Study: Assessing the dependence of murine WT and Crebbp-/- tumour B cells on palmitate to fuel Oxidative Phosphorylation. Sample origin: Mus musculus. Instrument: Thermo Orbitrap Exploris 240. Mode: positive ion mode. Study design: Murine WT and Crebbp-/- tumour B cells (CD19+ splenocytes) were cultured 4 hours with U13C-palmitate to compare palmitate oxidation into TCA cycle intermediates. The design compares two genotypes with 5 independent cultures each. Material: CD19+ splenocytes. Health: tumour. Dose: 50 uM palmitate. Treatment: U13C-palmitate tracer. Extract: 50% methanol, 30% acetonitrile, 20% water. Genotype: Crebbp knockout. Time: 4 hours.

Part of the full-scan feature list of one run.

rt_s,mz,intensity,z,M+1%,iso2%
93,117.091,1.8e5,-,-,-
93,190.148,1.7e5,-,-,-
94,300.202,1.1e6,-,-,-
94,122.097,7.6e5,-,-,-
94,313.176,6.1e5,-,-,-
94,344.228,5.5e5,-,-,-
94,146.118,3.8e5,-,-,-
94,241.155,3.4e5,-,-,-
94,300.290,3.4e5,-,-,-
94,416.337,2.8e5,-,-,-
94,344.280,2.7e5,-,-,-
94,262.144,2.1e5,-,-,-
94,193.134,1.7e5,-,-,-
95,239.149,1.1e6,-,-,-
95,228.123,9.9e5,-,-,-
95,192.159,9.1e5,-,-,-
95,505.222,8.1e5,-,-,-
95,422.185,6.6e5,-,-,-
95,506.206,4.3e5,-,-,-
95,394.190,4.2e5,-,-,-
95,518.322,3.9e5,-,-,-
95,438.179,3.8e5,-,-,-
95,318.155,2.8e5,-,-,-
95,183.102,2.7e5,-,-,-
95,707.428,2.2e5,-,-,-
95,336.148,2.1e5,-,-,-
95,224.128,2.0e5,-,-,-
95,244.118,1.8e5,-,-,-
95,232.118,1.7e5,-,-,-
95,199.097,1.4e5,-,-,-
95,341.305,1.4e5,-,-,-
96,578.274,6.3e5,-,-,-
96,304.212,6.0e5,-,-,-
96,110.065,5.7e5,-,-,-
96,260.186,5.2e5,-,-,-
96,186.112,5.0e5,-,-,-
96,312.239,4.5e5,-,-,-
96,518.275,4.3e5,-,-,-
96,410.184,3.8e5,-,-,-
96,380.174,3.3e5,-,-,-
